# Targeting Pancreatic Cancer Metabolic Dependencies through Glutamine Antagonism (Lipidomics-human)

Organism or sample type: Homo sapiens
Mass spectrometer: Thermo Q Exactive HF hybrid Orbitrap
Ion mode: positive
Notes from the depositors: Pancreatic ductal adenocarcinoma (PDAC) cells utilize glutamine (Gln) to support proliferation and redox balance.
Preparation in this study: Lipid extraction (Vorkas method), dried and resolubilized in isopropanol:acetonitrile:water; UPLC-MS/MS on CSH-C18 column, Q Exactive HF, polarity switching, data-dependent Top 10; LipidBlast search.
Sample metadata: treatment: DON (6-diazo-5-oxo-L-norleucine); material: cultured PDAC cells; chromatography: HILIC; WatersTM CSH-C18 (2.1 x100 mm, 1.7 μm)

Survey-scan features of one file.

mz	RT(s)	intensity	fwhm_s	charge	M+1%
212.0407	1003	2.9e4	17	-	-
203.1721	1006	2.8e4	17	-	-
76.0765	1007	2.2e4	31	-	-
203.2762	1010	3.4e4	29	-	-
212.1517	1010	3.3e4	29	-	-
139.0482	1010	2.5e4	39	-	-
121.4619	1010	2.3e4	8	-	-
77.7605	1010	2.3e4	31	-	-
185.1287	1011	1.2e5	21	2	14
369.2494	1012	6.8e4	25	1	20
121.5067	1012	2.2e4	17	-	-
218.9844	1014	5.6e4	251	-	-
357.2492	1018	5.1e4	25	-	-
179.1287	1021	8.3e4	22	2	15
152.0920	1024	3.0e4	69	-	-
97.9743	1024	2.6e4	143	-	-
138.9881	1024	2.2e4	26	-	-
121.5050	1026	2.7e4	24	-	-
130.9668	1026	2.2e4	135	-	-
367.1347	1028	2.7e4	14	-	-
344.0585	1029	5.4e4	14	-	-
243.1579	1029	4.1e4	24	2	34
304.0661	1029	3.8e4	14	-	-
121.4617	1032	2.5e4	28	-	-
97.9744	1036	2.6e4	48	-	-
138.9884	1036	2.5e4	29	-	-
77.7384	1036	2.2e4	8	-	-
121.4622	1040	2.6e4	22	-	-
143.0110	1043	3.9e4	489	-	-
298.1873	1044	2.5e4	30	-	-
212.9861	1047	1.1e5	478	-	-
121.4609	1047	2.5e4	11	-	-
180.0447	1049	1.0e5	477	-	-
195.9262	1049	2.3e4	266	-	-
77.7385	1050	2.3e4	15	-	-
127.1233	1060	2.7e4	139	-	-
121.4633	1062	2.6e4	11	-	-
121.5076	1062	2.6e4	12	-	-
77.7618	1064	2.3e4	21	-	-
101.1160	1065	3.1e4	44	-	-
133.0974	1067	1.8e5	24	-	-
70.0660	1068	2.7e4	32	-	-
115.0870	1069	4.1e4	29	-	-
83.0863	1069	3.8e4	36	-	-
203.2749	1069	3.4e4	28	-	-
179.0355	1071	2.3e4	129	-	-
98.0097	1076	2.6e4	42	-	-
121.4604	1078	2.4e4	7	-	-
212.0405	1082	3.3e4	32	-	-
97.9747	1082	2.5e4	32	-	-
138.9884	1083	2.5e4	79	-	-
121.4614	1084	2.7e4	21	-	-
281.9209	1086	2.3e4	100	-	-
162.0090	1089	3.6e4	137	-	-
74.0721	1090	2.4e4	100	-	-
203.2765	1093	3.2e4	35	-	-
77.7601	1093	2.2e4	31	-	-
161.1287	1094	3.2e4	31	-	-
121.5059	1094	2.7e4	69	-	-
337.8782	1096	3.9e4	226	-	-
121.4622	1096	2.5e4	14	-	-
111.0922	1103	6.1e4	20	-	-
121.4620	1103	2.5e4	9	-	-
75.1006	1104	4.4e4	13	-	-
121.5039	1104	2.6e4	11	-	-
203.2763	1105	3.3e4	11	-	-
212.1518	1105	3.2e4	11	-	-
139.0480	1105	2.5e4	10	-	-
145.0144	1105	2.3e4	47	-	-
123.5946	1107	5.3e4	20	-	-
144.9505	1111	2.3e4	85	-	-
121.4590	1112	2.6e4	25	-	-
77.7588	1112	2.2e4	7	-	-
123.0556	1115	1.0e5	36	-	-
255.0976	1115	3.5e4	33	-	-
121.5031	1122	2.5e4	14	-	-
138.0745	1123	5.9e4	24	-	-
212.1503	1123	3.4e4	30	-	-
98.0092	1123	2.7e4	36	-	-
77.7599	1125	2.2e4	7	-	-
121.5041	1126	2.3e4	12	-	-
263.9103	1128	4.4e4	252	-	-
77.7384	1128	2.2e4	8	-	-
121.4612	1129	2.6e4	14	-	-
121.5056	1133	2.5e4	8	-	-
245.9275	1135	3.5e4	230	-	-
304.9368	1137	9.9e4	255	1	7
77.7605	1137	2.2e4	25	-	-
157.0287	1146	4.8e4	241	-	-
303.9028	1146	2.3e4	250	-	-
121.4613	1147	2.4e4	22	-	-
212.0389	1150	3.4e4	25	-	-
203.1704	1150	3.3e4	25	-	-
121.5059	1152	2.6e4	32	-	-
262.8881	1155	2.6e4	19	-	-
121.4617	1157	2.6e4	13	-	-
77.7381	1157	2.2e4	8	-	-
257.9327	1159	1.7e5	19	-	-
212.0389	1159	3.5e4	7	-	-
233.0665	1159	2.3e4	25	-	-
77.7611	1159	2.3e4	15	-	-
225.0523	1161	5.0e4	22	-	-
191.1029	1161	5.0e4	22	-	-
191.0769	1161	4.4e4	21	-	-
177.1091	1161	4.1e4	21	-	-
121.4621	1161	2.6e4	24	-	-
199.0911	1161	2.4e4	25	-	-
266.0786	1161	2.2e4	25	-	-
226.0864	1162	8.9e4	22	-	-
169.0950	1162	7.5e4	21	-	-
234.1005	1162	3.6e4	26	-	-
267.1127	1162	2.5e4	24	-	-
129.1026	1164	4.0e4	28	-	-
154.1239	1164	2.4e4	21	-	-
77.7384	1165	2.2e4	14	-	-
88.0876	1166	7.7e4	29	-	-
199.1171	1166	2.8e4	24	-	-
121.5055	1166	2.6e4	21	-	-
234.0772	1168	6.6e4	50	-	-
203.2758	1168	3.5e4	21	-	-
212.1517	1168	3.4e4	40	-	-
250.0509	1168	2.8e4	45	-	-
94.0658	1169	1.1e5	194	-	-
77.7379	1171	2.3e4	26	-	-
121.4604	1172	2.6e4	8	-	-
130.0977	1173	5.1e4	31	-	-
121.5068	1175	2.7e4	6	-	-
212.0402	1176	3.5e4	67	-	-
102.0919	1183	6.1e4	85	-	-
252.1631	1183	4.6e4	26	-	-
147.9839	1185	2.9e4	463	-	-
121.4611	1185	2.4e4	8	-	-
203.2766	1186	3.1e4	15	-	-
337.8988	1189	1.2e5	19	-	-
103.9559	1189	5.7e4	53	-	-
120.1023	1189	5.1e4	67	-	-
128.0709	1189	4.0e4	50	-	-
121.5045	1189	2.5e4	10	-	-
145.0144	1189	2.5e4	24	-	-
98.0098	1189	2.4e4	15	-	-
236.9526	1190	3.0e4	504	-	-
121.4608	1190	2.5e4	18	-	-
77.7607	1190	2.2e4	18	-	-
121.5056	1193	2.5e4	28	-	-
99.0922	1194	9.2e4	169	-	-
162.0090	1194	3.6e4	35	-	-
77.7608	1197	2.2e4	12	-	-
121.4616	1201	2.7e4	22	-	-
121.5045	1205	2.7e4	7	-	-
138.1055	1219	7.5e4	8	-	-
175.1605	1219	6.9e4	18	-	-
212.1501	1219	3.4e4	22	-	-
98.0092	1219	2.7e4	40	-	-
70.0660	1219	2.6e4	10	-	-
139.0475	1219	2.5e4	76	-	-
145.0134	1219	2.4e4	40	-	-
121.4612	1221	3.1e4	11	-	-
77.7609	1221	2.8e4	12	-	-
185.0812	1222	1.1e5	16	-	-
175.0766	1222	6.5e4	8	-	-
185.1723	1223	1.1e5	14	-	-
176.1163	1223	7.1e4	22	-	-
203.1698	1223	2.7e4	54	-	-
219.1090	1223	2.7e4	22	-	-
77.7383	1225	2.7e4	19	-	-
254.0921	1225	2.2e4	18	-	-
184.1305	1226	1.3e5	26	-	-
116.0709	1226	5.9e4	33	-	-
229.1171	1226	4.9e4	22	-	-
158.0926	1226	4.8e4	26	-	-
207.1092	1226	4.5e4	25	-	-
264.1005	1226	3.3e4	26	-	-
197.1010	1226	2.6e4	23	-	-
167.1039	1227	7.7e4	25	-	-
130.0977	1227	6.2e4	34	-	-
122.0847	1227	5.4e4	25	-	-
121.5062	1227	3.6e4	18	-	-
121.4844	1227	2.5e4	14	-	-
121.4620	1229	2.8e4	9	-	-
185.0819	1230	1.2e5	22	-	-
175.1618	1230	5.7e4	12	-	-
186.1337	1230	3.4e4	22	-	-
138.1055	1231	1.0e5	14	-	-
175.0779	1231	6.4e4	10	-	-
98.9953	1231	3.7e4	568	-	-
187.1315	1231	3.4e4	23	-	-
121.4634	1231	3.2e4	10	-	-
77.7611	1231	2.5e4	14	-	-
185.1717	1234	7.4e4	8	-	-
120.0951	1236	6.5e4	29	-	-
121.5053	1236	3.0e4	7	-	-
138.1055	1237	1.0e5	8	-	-
127.0730	1237	5.7e4	773	-	-
75.0764	1241	3.3e4	36	-	-
136.1029	1242	1.2e5	33	-	-
127.0981	1242	5.8e4	31	-	-
212.0392	1242	3.5e4	48	-	-
203.1711	1242	3.3e4	80	-	-
97.9744	1242	2.7e4	47	-	-
121.5082	1242	2.6e4	10	-	-
